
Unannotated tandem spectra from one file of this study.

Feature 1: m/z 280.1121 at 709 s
280.112, 999
